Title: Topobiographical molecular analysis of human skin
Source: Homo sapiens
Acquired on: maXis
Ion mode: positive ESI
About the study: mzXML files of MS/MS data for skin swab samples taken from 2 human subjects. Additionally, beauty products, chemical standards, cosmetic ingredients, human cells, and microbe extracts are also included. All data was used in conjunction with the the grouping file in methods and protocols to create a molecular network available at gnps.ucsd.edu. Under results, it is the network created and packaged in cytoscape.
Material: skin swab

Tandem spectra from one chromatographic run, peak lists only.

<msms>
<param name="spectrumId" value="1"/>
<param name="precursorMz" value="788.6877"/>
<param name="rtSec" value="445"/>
<x>115.1130 173.1527 231.1973 250.2022 289.2351 323.1200 365.1346 463.3461 473.3122 688.4515 771.5790 772.5958 785.5860 786.8961</x>
<I>18 100 52 20 18 23 45 19 20 22 28 34 20 20</I>
</msms>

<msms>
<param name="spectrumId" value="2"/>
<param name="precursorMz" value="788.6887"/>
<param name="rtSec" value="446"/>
<x>115.1103 173.1541 175.1326 287.0682 289.2386 317.6966 377.2115 555.3316 704.2541 707.7195 771.5746 772.5762 785.4855 786.5787</x>
<I>76 100 40 41 38 52 45 38 52 38 69 66 41 38</I>
</msms>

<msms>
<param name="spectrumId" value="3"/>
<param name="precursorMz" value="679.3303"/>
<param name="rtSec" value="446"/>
<x>337.1059 338.1086 365.1363 366.1379 367.1389 660.5192</x>
<I>64 12 100 33 4 3</I>
</msms>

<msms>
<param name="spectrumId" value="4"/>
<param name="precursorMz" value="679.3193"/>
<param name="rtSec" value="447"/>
<x>337.1061 338.1067 339.1109 365.1362 366.1382 367.1463</x>
<I>62 16 4 100 32 6</I>
</msms>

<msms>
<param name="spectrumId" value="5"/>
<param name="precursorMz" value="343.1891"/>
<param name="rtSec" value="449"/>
<x>105.0342 106.0344 107.0390 141.1325 153.9776 154.9561 155.1468 161.1143 163.0756 164.0791 230.1632 240.2307 320.0609 321.6956</x>
<I>53 9 6 6 5 5 6 4 100 18 5 5 6 6</I>
</msms>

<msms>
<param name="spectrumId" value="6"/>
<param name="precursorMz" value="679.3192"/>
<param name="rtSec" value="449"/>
<x>337.1054 338.1072 365.1348 366.1383</x>
<I>60 13 100 25</I>
</msms>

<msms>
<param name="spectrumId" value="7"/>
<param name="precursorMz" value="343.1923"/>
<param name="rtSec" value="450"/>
<x>105.0323 106.0383 115.0789 153.0245 162.8325 163.0760 164.0783 188.1040 244.2132 259.1750 268.0160 321.1932 330.6942 341.2417</x>
<I>23 4 5 5 6 100 13 4 5 6 5 5 5 5</I>
</msms>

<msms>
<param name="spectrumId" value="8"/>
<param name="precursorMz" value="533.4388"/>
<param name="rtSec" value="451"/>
<x>254.1519 288.9306 309.2794 310.2819 311.2819 452.3938 516.3566 524.8682 525.8696 526.0061 527.3492 527.8509 528.3458 531.3763</x>
<I>13 12 100 32 14 22 12 47 16 12 26 23 16 22</I>
</msms>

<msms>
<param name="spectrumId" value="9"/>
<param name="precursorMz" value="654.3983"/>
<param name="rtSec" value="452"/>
<x>115.0553 215.1246 236.9691 327.6853 336.0590 337.0243 337.1043 338.1087 339.1108 355.1662 365.1335 553.4398 637.3079 650.4298</x>
<I>7 7 6 6 6 15 100 55 9 7 8 6 27 6</I>
</msms>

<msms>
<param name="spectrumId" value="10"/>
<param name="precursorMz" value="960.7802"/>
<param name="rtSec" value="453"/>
<x>94.0745 95.0818 109.1034 115.0916 156.0941 309.1888 309.2776 310.2826 311.2827 347.1783 446.3659 761.3403 863.4564 943.6577</x>
<I>10 10 9 10 9 12 100 12 13 10 10 10 11 13</I>
</msms>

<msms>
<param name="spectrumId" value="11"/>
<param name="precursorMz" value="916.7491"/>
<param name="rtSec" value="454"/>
<x>245.9323 247.9331 309.2794 309.3253 310.2845 311.2760 321.9319 339.9409 453.9427 565.9670 677.9803 789.9918 899.6360 900.6307</x>
<I>10 10 100 10 18 10 15 13 12 18 31 47 18 11</I>
</msms>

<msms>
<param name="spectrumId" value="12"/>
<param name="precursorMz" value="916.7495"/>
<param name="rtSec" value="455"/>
<x>245.9375 256.9669 309.2788 310.2813 319.9393 321.9289 433.9442 453.9531 454.9353 565.9629 595.2392 657.9832 677.9742 789.9893</x>
<I>14 11 100 29 12 11 13 15 14 30 11 20 15 34</I>
</msms>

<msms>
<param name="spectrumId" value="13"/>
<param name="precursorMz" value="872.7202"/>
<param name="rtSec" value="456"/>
<x>133.0878 141.0948 206.1628 309.2787 310.2764 337.0935 366.1573 430.2914 463.3005 615.3863 619.4174 855.5706 855.6140 856.6042</x>
<I>11 11 10 100 26 15 10 10 11 10 10 15 27 30</I>
</msms>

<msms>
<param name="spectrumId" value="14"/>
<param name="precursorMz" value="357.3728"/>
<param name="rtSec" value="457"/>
<x>105.0341 111.1187 123.1155 127.1523 135.1175 163.0756 163.1492 167.1437 209.1913 213.1841 303.3033 304.3102 321.3156 355.2902</x>
<I>36 15 12 8 10 100 8 9 13 8 20 14 10 9</I>
</msms>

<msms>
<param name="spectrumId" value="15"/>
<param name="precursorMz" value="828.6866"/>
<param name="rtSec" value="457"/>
<x>133.0861 138.1372 139.1414 173.1550 231.1974 307.2530 309.2778 309.3240 310.2813 311.2856 365.1289 463.2535 811.5817 812.5775</x>
<I>14 8 8 12 10 9 100 12 26 13 10 8 34 20</I>
</msms>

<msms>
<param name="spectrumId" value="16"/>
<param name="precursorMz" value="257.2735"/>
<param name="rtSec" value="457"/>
<x>103.0764 105.0340 117.0912 125.1336 145.1176 153.1262 163.0750 163.1443 164.0752 173.1548 205.1846 215.2004 219.2117 234.8986</x>
<I>93 44 74 50 42 50 91 44 47 61 80 55 100 34</I>
</msms>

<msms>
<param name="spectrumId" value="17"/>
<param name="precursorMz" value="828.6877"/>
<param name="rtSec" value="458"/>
<x>115.1108 133.0877 151.1486 173.1505 216.0383 253.1479 273.2651 309.2052 309.2785 310.2806 349.2559 485.3428 811.5751 812.5842</x>
<I>8 12 9 15 8 8 8 9 100 25 8 9 15 8</I>
</msms>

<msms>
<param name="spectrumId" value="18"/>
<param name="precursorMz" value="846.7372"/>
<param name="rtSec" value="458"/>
<x>107.0839 117.0923 135.1160 173.1512 231.1963 232.1933 289.2370 295.1989 313.2094 331.2171 337.1009 343.2516 844.0826 844.5948</x>
<I>35 36 32 100 76 50 50 34 45 82 74 34 34 38</I>
</msms>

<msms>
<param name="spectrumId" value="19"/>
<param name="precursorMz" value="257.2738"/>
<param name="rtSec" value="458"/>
<x>103.0758 109.0999 117.0887 121.0978 131.1065 133.0877 135.1185 139.1071 145.1224 159.1404 163.0761 173.1584 187.1712 215.2015</x>
<I>100 24 25 25 31 22 22 22 43 24 34 24 31 29</I>
</msms>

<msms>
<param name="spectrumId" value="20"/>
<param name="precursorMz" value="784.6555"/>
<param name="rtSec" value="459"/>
<x>95.0857 109.1035 135.1138 159.1343 264.1823 309.2786 310.2780 319.2149 337.1041 405.1254 426.2852 532.4595 767.5478 768.5526</x>
<I>11 8 7 7 7 100 22 7 10 8 7 9 13 7</I>
</msms>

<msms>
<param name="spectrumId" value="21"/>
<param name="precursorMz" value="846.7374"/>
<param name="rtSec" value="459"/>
<x>173.1550 198.1295 231.1943 276.1849 288.2347 289.2377 331.2122 337.1206 438.0920 505.3457 809.5436 829.6172 830.6215 843.5724</x>
<I>100 44 95 40 38 90 86 41 40 64 41 52 75 46</I>
</msms>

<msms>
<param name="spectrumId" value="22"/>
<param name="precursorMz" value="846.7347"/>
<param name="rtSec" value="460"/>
<x>115.1133 117.0913 159.1404 173.1528 175.1324 231.1933 289.2299 291.2217 348.2887 405.3191 829.6275 830.6226 843.6012 843.6238</x>
<I>54 26 38 100 37 63 69 38 28 33 56 53 32 29</I>
</msms>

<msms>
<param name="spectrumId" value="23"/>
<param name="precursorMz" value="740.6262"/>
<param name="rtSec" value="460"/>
<x>95.0936 107.0882 155.1057 177.1088 179.1866 265.1075 269.0259 309.2784 310.2814 337.1062 463.2494 723.5193 724.5305 725.5492</x>
<I>6 6 6 10 7 6 6 100 29 15 6 24 10 6</I>
</msms>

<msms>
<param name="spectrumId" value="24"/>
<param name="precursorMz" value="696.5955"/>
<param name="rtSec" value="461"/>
<x>95.0819 117.0516 195.1799 203.1707 283.1788 309.2791 310.2849 338.0988 353.0840 381.1026 485.3653 679.4990 680.5069 681.4925</x>
<I>6 6 6 6 6 100 14 6 12 10 8 23 22 7</I>
</msms>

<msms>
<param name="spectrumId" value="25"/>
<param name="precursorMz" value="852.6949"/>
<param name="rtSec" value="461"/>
<x>115.1152 141.1184 161.0993 227.1420 378.3245 390.2346 404.3257 480.0145 510.3617 510.4105 522.0150 809.0042 848.6628 849.5898</x>
<I>64 56 64 59 59 56 59 56 56 56 56 82 67 100</I>
</msms>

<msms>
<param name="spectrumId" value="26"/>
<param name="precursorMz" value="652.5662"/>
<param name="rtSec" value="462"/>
<x>109.1014 124.1245 224.1911 229.1178 309.2790 310.2804 336.3071 337.1044 338.1084 339.1107 547.4150 635.4697 636.4724 637.4757</x>
<I>5 4 4 7 52 11 5 100 42 8 4 13 9 5</I>
</msms>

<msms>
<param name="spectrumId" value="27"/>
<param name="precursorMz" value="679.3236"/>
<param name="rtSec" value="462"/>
<x>337.1047 338.1079 339.1180 365.1362 366.1398 367.1427</x>
<I>46 9 4 100 23 4</I>
</msms>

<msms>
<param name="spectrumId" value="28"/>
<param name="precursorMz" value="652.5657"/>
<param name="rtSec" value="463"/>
<x>199.1242 203.0855 309.2768 310.2835 311.2887 337.1048 338.1087 339.1085 340.1169 365.2219 415.2318 635.4699 636.4739 650.3853</x>
<I>4 4 32 10 5 100 36 5 5 5 5 9 9 4</I>
</msms>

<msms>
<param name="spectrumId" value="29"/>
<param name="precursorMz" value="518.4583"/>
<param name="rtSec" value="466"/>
<x>97.1059 125.0976 171.0991 188.1013 227.1292 228.1318 245.1380 246.1431 309.2780 310.2761 313.2734 314.2794 483.3690 484.3637</x>
<I>14 15 23 11 31 16 74 19 25 17 100 25 86 14</I>
</msms>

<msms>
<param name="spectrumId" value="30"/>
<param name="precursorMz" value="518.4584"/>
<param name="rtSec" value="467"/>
<x>135.0791 147.1208 209.0810 227.1280 243.1239 245.1390 246.1449 313.2757 337.1061 481.3476 482.3577 483.3662 484.3667 516.3385</x>
<I>10 10 10 100 28 97 13 90 11 11 16 55 30 10</I>
</msms>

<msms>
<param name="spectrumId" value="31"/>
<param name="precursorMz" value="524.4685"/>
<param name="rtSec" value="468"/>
<x>117.0903 177.1193 192.9475 211.0876 212.0969 213.1232 245.1398 293.1465 365.1422 479.4005 480.3967 493.3608 501.3284 521.3483</x>
<I>27 34 30 30 42 36 30 30 29 100 30 29 32 34</I>
</msms>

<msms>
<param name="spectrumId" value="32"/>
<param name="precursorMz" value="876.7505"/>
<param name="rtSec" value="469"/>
<x>133.0903 221.1481 232.1795 241.2055 258.1868 365.1381 393.4143 401.0103 422.2828 439.8292 533.4925 581.4086 859.6439 860.6517</x>
<I>36 32 35 29 36 43 33 32 33 30 29 30 100 54</I>
</msms>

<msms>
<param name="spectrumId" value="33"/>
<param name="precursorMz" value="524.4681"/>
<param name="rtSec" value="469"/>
<x>161.0891 188.1012 197.2211 227.0969 231.1778 310.1582 412.7645 478.7432 480.4081 508.3917 510.4238 521.2202 521.3450 522.3507</x>
<I>28 28 32 30 29 29 34 28 28 26 26 32 100 93</I>
</msms>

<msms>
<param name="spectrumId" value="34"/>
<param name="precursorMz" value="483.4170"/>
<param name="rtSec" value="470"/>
<x>97.1017 141.1141 171.1037 189.1102 191.1154 227.1261 239.1503 239.2323 300.3111 427.3559 435.3698 436.3608 465.3723 481.3781</x>
<I>37 37 41 51 42 100 46 39 26 26 67 26 43 64</I>
</msms>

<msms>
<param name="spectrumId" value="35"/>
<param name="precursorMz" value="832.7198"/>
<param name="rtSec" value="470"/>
<x>133.0970 166.1267 175.1536 177.1061 265.1657 309.1944 337.1037 338.2533 351.1463 401.2293 428.9233 521.3428 523.3594 815.6020</x>
<I>25 26 19 41 19 20 19 23 19 24 19 26 24 100</I>
</msms>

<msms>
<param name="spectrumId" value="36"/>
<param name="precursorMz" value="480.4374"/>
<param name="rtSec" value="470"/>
<x>123.1122 125.0962 141.1172 171.0989 227.1292 239.1461 241.2920 271.1660 298.0855 337.1317 401.6516 435.3659 436.3704 443.2089</x>
<I>30 31 46 31 54 100 29 33 31 32 30 90 40 30</I>
</msms>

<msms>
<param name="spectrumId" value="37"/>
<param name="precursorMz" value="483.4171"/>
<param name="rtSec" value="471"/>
<x>91.0563 125.0989 135.0792 141.1152 171.1036 173.0968 177.1178 189.1115 201.0480 227.1293 299.0619 415.2810 435.3702 481.3672</x>
<I>35 38 29 99 32 29 36 79 35 72 55 31 100 42</I>
</msms>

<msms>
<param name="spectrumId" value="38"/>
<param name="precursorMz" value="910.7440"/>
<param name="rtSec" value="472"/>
<x>173.1283 209.0822 253.8733 283.1240 310.2040 366.1425 414.2203 439.0753 443.3056 447.3039 619.4527 906.7109 907.2524 907.6852</x>
<I>30 38 32 27 27 27 31 32 32 35 28 53 31 100</I>
</msms>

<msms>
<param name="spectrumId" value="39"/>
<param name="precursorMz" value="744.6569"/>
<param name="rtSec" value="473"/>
<x>128.9869 131.0704 157.1245 177.1140 222.1361 232.1828 337.1020 357.3309 358.3449 397.2335 441.2653 727.5580 728.5627 729.5519</x>
<I>30 33 30 29 29 31 49 56 34 31 35 100 35 40</I>
</msms>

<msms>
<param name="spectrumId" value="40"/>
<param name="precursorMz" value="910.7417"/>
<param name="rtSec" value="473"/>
<x>173.1493 248.2347 303.2131 337.0080 337.1087 353.0568 367.1362 370.2284 385.9033 437.1861 714.3470 906.7128 907.6185 907.7184</x>
<I>47 42 38 38 55 40 38 45 51 45 47 77 53 100</I>
</msms>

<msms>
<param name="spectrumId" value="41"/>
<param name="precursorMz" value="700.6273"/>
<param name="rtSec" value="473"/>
<x>105.0295 163.0731 175.0985 313.3146 337.1035 338.0986 349.2938 360.1771 384.1088 443.2765 459.2748 683.5251 684.5308 685.5355</x>
<I>22 38 15 20 19 16 15 17 16 17 17 100 27 21</I>
</msms>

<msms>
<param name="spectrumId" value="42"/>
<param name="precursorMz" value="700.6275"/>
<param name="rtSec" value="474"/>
<x>105.0357 133.0861 163.0767 177.1147 225.2552 233.1774 313.3072 337.1077 353.2159 357.3444 383.1271 595.4667 683.5337 684.5377</x>
<I>10 22 18 11 12 15 12 13 15 11 11 10 100 44</I>
</msms>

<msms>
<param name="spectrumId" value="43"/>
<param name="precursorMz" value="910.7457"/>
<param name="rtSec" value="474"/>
<x>117.0946 177.0903 269.0487 273.2063 341.0932 351.1837 406.3151 477.3306 578.2826 906.6930 907.6301 907.7095 908.5005 908.7039</x>
<I>69 51 59 77 54 49 56 69 56 79 97 100 59 72</I>
</msms>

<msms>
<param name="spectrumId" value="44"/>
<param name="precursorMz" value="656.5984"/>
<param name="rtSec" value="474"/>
<x>107.0923 115.0747 177.1096 195.1188 229.1299 265.1643 337.1034 339.1110 415.2518 493.8425 637.4295 639.5034 640.5043 654.4322</x>
<I>19 16 16 18 17 23 31 28 30 20 17 100 25 27</I>
</msms>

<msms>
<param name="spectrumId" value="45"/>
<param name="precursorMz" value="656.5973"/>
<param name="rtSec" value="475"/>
<x>133.0849 177.1100 221.1381 265.1638 313.3098 314.3148 327.1980 339.1106 357.3336 367.2537 415.2519 639.5029 640.5074 641.5108</x>
<I>16 10 14 7 9 8 7 6 7 6 9 100 34 11</I>
</msms>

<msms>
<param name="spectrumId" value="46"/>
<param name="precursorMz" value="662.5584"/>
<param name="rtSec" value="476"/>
<x>141.9107 145.1217 175.1377 199.1271 266.1702 279.2596 309.2204 327.2357 337.1070 358.1852 398.2122 560.1816 659.4097 659.5249</x>
<I>43 47 59 47 41 41 47 55 90 45 51 47 73 100</I>
</msms>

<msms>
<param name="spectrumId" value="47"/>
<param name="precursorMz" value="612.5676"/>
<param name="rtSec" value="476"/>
<x>127.1485 133.0852 177.1094 221.1354 225.2592 239.1595 283.1747 313.3098 357.3322 371.2258 373.2330 595.4802 596.4788 597.4879</x>
<I>9 25 14 18 9 9 9 31 21 13 12 100 50 12</I>
</msms>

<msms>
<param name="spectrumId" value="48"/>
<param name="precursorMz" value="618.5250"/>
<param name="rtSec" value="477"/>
<x>91.0505 173.1254 173.1516 173.9478 174.1183 178.1208 187.1099 255.1639 312.2414 337.1080 441.3105 456.3682 541.7902 570.9570</x>
<I>54 57 57 81 73 65 65 59 76 100 59 70 68 68</I>
</msms>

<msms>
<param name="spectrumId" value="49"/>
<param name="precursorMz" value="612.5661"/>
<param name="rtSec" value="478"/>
<x>97.1040 133.0862 177.1116 221.1432 309.1844 313.3086 327.1981 357.3345 371.2259 463.4084 551.4504 595.4760 596.4801 597.4871</x>
<I>7 18 30 13 5 11 10 8 16 6 5 100 49 12</I>
</msms>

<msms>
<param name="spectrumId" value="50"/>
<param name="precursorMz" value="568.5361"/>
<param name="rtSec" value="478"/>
<x>133.0863 177.1129 239.1494 313.3114 314.3082 327.2014 328.1998 337.1048 357.3318 358.3371 523.4125 551.4530 552.4539 553.4553</x>
<I>19 21 9 8 13 20 8 12 9 11 9 100 41 18</I>
</msms>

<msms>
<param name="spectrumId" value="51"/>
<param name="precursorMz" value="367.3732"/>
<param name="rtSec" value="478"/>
<x>159.1181 243.1016 261.2531 365.1357</x>
<I>3 4 4 100</I>
</msms>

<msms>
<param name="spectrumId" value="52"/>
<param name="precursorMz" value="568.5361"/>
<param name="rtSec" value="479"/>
<x>133.0845 155.1807 177.1122 221.1376 265.1661 309.1903 313.3111 314.3174 327.1978 357.3341 358.3441 551.4521 552.4575 553.4570</x>
<I>16 4 15 8 7 4 9 3 20 12 5 100 36 9</I>
</msms>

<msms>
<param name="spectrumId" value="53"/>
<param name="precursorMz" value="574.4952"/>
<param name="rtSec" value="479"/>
<x>109.0225 135.0815 142.1192 255.1545 261.1131 337.1035 338.1107 365.1411 429.9615 493.3299 512.6766 538.3943 539.4502 572.1074</x>
<I>36 36 49 36 100 62 68 38 47 40 42 45 25 38</I>
</msms>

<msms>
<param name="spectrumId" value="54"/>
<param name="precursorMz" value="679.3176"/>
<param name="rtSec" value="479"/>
<x>337.1053 338.1036 340.1170 365.1349 366.1387 367.1509 676.4761 677.4544</x>
<I>41 14 3 100 21 4 3 5</I>
</msms>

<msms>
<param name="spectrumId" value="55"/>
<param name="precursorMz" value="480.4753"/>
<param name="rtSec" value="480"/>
<x>97.1068 133.0862 141.1117 151.0949 177.1147 195.1234 232.1976 239.1486 343.8855 357.3327 435.3681 463.3993 464.4001 465.4012</x>
<I>4 12 5 6 7 5 5 31 5 6 5 100 24 10</I>
</msms>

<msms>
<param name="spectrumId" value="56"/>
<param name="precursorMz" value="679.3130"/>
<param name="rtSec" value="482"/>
<x>337.1044 338.1058 365.1364 366.1401 367.1474</x>
<I>38 10 100 21 7</I>
</msms>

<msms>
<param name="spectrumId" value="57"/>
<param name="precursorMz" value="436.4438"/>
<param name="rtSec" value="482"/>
<x>107.0709 127.1475 133.0857 177.1121 195.1228 313.3088 419.3742 420.3774 421.3790</x>
<I>5 4 20 7 34 7 100 33 4</I>
</msms>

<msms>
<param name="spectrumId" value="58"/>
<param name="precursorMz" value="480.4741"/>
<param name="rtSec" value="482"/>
<x>123.1166 133.0872 141.1113 177.1136 239.1473 313.3074 337.1098 338.1180 346.1458 375.3410 437.3531 462.0647 463.3988 464.4087</x>
<I>6 12 8 10 19 10 7 7 7 8 7 7 100 39</I>
</msms>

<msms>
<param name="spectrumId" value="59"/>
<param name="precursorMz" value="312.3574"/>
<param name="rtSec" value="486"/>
<x>105.0333 125.9743 127.0656 149.0585 175.1509 231.9190 277.2158 295.0251 310.1441</x>
<I>56 21 17 100 17 20 31 16 30</I>
</msms>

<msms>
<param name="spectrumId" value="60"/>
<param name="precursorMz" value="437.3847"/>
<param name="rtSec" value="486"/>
<x>95.0863 123.0777 145.1056 181.1025 187.1508 193.0987 195.1298 207.2204 236.0062 239.1503 243.2074 273.1306 316.8996 419.3763</x>
<I>62 100 74 60 83 62 64 62 60 95 67 60 64 71</I>
</msms>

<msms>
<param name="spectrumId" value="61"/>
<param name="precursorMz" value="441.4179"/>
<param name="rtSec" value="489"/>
<x>95.0838 96.0946 107.0851 116.0599 119.0861 121.0954 123.1130 135.0791 149.0928 163.1436 225.1596 259.1621 404.8094 409.3295</x>
<I>85 61 54 54 57 54 59 100 83 74 54 57 57 63</I>
</msms>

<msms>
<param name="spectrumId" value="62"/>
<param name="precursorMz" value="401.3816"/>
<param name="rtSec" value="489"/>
<x>91.0524 115.0523 121.0976 131.0815 143.0847 159.0778 175.1116 177.0876 253.1988 291.2681 292.2745 324.7553 383.3327 399.2964</x>
<I>39 36 37 31 34 33 36 33 37 100 37 36 93 42</I>
</msms>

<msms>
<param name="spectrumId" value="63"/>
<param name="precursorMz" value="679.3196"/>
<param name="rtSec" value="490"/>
<x>337.1046 338.1086 339.1007 365.1354 366.1397 367.1445</x>
<I>54 16 4 100 26 5</I>
</msms>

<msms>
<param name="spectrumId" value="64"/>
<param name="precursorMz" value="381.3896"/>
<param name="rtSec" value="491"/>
<x>109.0980 121.1008 131.0874 137.1342 145.0983 159.1203 161.1320 173.1338 233.2229 235.2311 275.2659 297.2560 301.2906 363.7304</x>
<I>50 41 56 35 53 100 66 38 53 37 38 53 35 40</I>
</msms>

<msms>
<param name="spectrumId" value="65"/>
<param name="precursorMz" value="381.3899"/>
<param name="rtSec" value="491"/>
<x>119.0867 121.0998 125.1322 133.1008 145.1014 147.1158 159.1171 161.1320 173.1344 227.1768 241.1997 261.2545 275.2647 285.2520</x>
<I>50 28 36 62 81 36 100 46 37 34 48 32 39 36</I>
</msms>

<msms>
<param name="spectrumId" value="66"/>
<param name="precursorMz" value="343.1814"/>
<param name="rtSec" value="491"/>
<x>100.9688 105.0328 105.0712 106.0387 107.9685 125.1300 163.0747 164.0779 192.8730 209.1539 227.1732 282.9866 300.1836 327.2035</x>
<I>7 47 7 7 7 7 100 12 7 8 6 7 6 7</I>
</msms>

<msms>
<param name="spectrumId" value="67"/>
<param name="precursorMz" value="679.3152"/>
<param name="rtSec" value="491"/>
<x>337.1041 338.1067 365.1366 366.1391 367.1425 673.9830 677.4568</x>
<I>49 6 100 23 9 5 3</I>
</msms>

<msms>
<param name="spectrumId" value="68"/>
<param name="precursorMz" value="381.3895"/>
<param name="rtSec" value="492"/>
<x>105.0671 111.1230 117.0721 119.0866 133.1038 137.1352 145.1015 147.1191 159.1194 161.1307 241.1899 253.1880 261.2643 275.2696</x>
<I>33 29 33 28 45 37 100 51 80 55 41 30 43 44</I>
</msms>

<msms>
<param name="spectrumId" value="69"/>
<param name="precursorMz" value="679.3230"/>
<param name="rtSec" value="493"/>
<x>233.1777 337.1059 338.1071 365.1361 366.1396 367.1425 368.1506</x>
<I>4 51 15 100 35 10 3</I>
</msms>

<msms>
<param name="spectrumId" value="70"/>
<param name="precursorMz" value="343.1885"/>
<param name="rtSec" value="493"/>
<x>105.0333 105.0569 106.0380 151.1048 163.0749 164.0785 179.1120 222.1595 223.1296 240.2291 270.7079 320.0645 341.3949</x>
<I>56 5 5 6 100 14 5 5 6 6 7 5 4</I>
</msms>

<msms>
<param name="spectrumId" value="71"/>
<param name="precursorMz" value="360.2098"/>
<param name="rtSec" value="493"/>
<x>105.0327 106.0168 106.0367 163.0759 164.0798</x>
<I>34 3 4 100 19</I>
</msms>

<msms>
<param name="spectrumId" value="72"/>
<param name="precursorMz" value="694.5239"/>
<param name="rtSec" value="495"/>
<x>109.0973 133.0981 171.0313 202.1065 209.0561 232.2007 280.9368 337.1022 353.1012 416.2375 476.3363 524.2703 686.5073 691.4518</x>
<I>49 68 51 54 68 56 54 54 51 100 56 59 56 78</I>
</msms>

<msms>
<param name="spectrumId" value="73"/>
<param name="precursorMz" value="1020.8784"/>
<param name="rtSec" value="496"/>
<x>115.1100 117.0710 173.1550 183.1149 231.1980 249.1814 251.0680 285.1582 377.2349 533.3918 605.4252 637.2942 678.8922 1017.6494</x>
<I>41 39 100 41 41 29 33 43 32 30 30 35 42 38</I>
</msms>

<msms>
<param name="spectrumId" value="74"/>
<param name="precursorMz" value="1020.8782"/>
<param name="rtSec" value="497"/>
<x>115.1088 174.1578 191.0825 309.2171 347.2712 356.2653 361.0358 425.2830 459.2997 733.3997 1003.6342 1003.7486 1017.7256 1018.6577</x>
<I>100 58 67 58 64 64 69 61 72 61 64 83 61 97</I>
</msms>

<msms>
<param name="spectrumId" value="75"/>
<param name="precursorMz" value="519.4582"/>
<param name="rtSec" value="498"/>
<x>115.1109 173.1545 231.1965 233.1770 272.1957 298.7376 327.7665 405.3214 510.8895 511.3928 511.8922 512.4006 513.3685 513.8707</x>
<I>12 13 13 12 11 10 10 11 100 46 22 10 34 25</I>
</msms>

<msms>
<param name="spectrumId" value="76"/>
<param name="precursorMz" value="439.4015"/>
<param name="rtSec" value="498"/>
<x>104.0627 108.8917 109.0652 119.0845 123.1187 135.0806 137.0946 147.1135 149.0966 149.1340 239.1480 241.2085 400.8309 401.2530</x>
<I>44 44 44 44 81 42 71 76 100 54 64 71 44 46</I>
</msms>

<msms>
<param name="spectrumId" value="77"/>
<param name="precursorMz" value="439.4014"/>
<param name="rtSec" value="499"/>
<x>95.0528 107.0844 109.1021 110.1088 119.0855 123.0796 135.1240 161.1334 163.1115 175.1429 187.1513 233.1862 421.3525 423.3589</x>
<I>39 100 50 41 100 41 42 51 50 44 39 47 73 50</I>
</msms>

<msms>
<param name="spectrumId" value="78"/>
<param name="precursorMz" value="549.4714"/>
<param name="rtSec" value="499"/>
<x>233.0800 245.1323 333.1895 333.7777 337.1057 424.3114 512.4158 529.4084 536.9879 540.8952 541.3961 541.9058 543.3790 546.2789</x>
<I>28 37 34 27 55 29 32 37 27 68 48 33 100 27</I>
</msms>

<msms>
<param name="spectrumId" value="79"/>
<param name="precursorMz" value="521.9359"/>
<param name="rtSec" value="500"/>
<x>115.1115 173.1545 214.1579 231.1921 243.1780 272.1960 289.2356 463.3624 510.8933 511.3933 513.3710 513.8748 519.4025 519.9089</x>
<I>45 54 22 50 31 25 24 24 86 64 100 81 88 59</I>
</msms>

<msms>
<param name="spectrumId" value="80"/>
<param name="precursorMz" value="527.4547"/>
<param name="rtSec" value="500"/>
<x>108.0903 133.0866 227.1259 255.1448 518.8897 519.3907 519.8885 520.3908 521.3622 524.3605 524.8603 524.9219 525.3693 525.4175</x>
<I>20 36 24 22 61 78 34 34 50 100 80 21 50 36</I>
</msms>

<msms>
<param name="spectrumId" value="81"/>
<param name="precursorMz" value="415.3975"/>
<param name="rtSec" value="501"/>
<x>77.8702 95.0858 105.0691 135.0837 161.1294 185.1434 219.1707 222.1535 222.2247 243.2074 372.0932 372.9143 395.3519 397.3398</x>
<I>53 53 53 100 50 50 55 79 61 71 53 53 53 61</I>
</msms>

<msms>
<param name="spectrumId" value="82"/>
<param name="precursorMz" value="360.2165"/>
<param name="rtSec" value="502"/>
<x>105.0337 106.0366 163.0755 164.0788</x>
<I>38 5 100 18</I>
</msms>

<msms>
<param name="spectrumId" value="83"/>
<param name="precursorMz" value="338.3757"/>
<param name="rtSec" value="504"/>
<x>129.1066 135.1182 139.1533 149.1324 184.1670 198.1802 211.2091 219.2062 240.2310 268.2613 303.3029 304.3037 321.3158 322.3175</x>
<I>25 39 23 40 31 23 35 28 32 29 40 31 100 45</I>
</msms>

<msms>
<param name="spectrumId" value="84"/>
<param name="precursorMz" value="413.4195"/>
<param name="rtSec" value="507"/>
<x>105.0684 117.0695 119.0835 123.1187 133.1009 144.0920 147.1116 159.1164 161.1314 177.1338 213.1680 395.3671 396.3720 411.3581</x>
<I>13 14 17 13 20 13 13 17 17 14 17 100 56 32</I>
</msms>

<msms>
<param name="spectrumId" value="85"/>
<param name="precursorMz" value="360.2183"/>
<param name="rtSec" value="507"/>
<x>105.0335 106.0360 163.0751 164.0802</x>
<I>25 4 100 12</I>
</msms>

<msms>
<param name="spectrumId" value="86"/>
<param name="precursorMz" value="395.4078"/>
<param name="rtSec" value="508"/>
<x>119.0851 125.1307 131.0853 133.1007 145.1016 146.1022 147.1168 159.1161 187.1479 201.1628 241.1935 255.2110 275.2719 289.2859</x>
<I>29 23 18 41 100 18 23 51 20 16 24 21 22 17</I>
</msms>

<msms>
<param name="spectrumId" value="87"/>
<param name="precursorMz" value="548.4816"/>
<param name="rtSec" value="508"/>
<x>115.1124 117.0913 173.1564 175.1327 269.7196 270.2183 337.1037 539.9096 540.4125 540.9129 541.4206 542.3896 542.8910 543.3895</x>
<I>14 24 14 18 24 14 23 100 63 29 14 41 19 14</I>
</msms>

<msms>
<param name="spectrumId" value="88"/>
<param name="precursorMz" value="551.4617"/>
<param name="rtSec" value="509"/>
<x>115.1114 173.1534 231.1970 241.1987 270.2309 295.2278 539.9111 540.4161 540.9144 542.3903 542.8904 548.4265 548.9262 549.4313</x>
<I>22 21 25 15 15 21 90 98 54 100 19 97 80 42</I>
</msms>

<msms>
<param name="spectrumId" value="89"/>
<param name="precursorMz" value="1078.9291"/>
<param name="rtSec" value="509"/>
<x>115.1130 123.9452 173.0967 173.1527 226.1720 259.1653 365.1270 384.2640 435.3540 464.8809 760.6167 900.5651 1061.8127 1076.8038</x>
<I>35 38 47 100 35 35 47 53 38 38 38 35 45 27</I>
</msms>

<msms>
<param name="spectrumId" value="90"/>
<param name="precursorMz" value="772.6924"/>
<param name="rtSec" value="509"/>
<x>90.9727 133.0907 155.1344 179.1466 184.0767 219.1177 265.1772 338.1106 341.3412 362.9155 365.1306 401.2252 453.2519 473.3208</x>
<I>54 68 57 62 62 62 73 54 59 62 100 65 57 59</I>
</msms>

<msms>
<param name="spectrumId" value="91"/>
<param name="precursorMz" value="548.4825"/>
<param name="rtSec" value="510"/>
<x>115.1112 173.1534 231.1929 233.1727 269.7186 298.7373 337.1028 539.9133 540.4131 540.9149 541.4105 542.3903 542.8970 543.3926</x>
<I>20 23 11 10 27 9 14 100 71 29 11 34 27 10</I>
</msms>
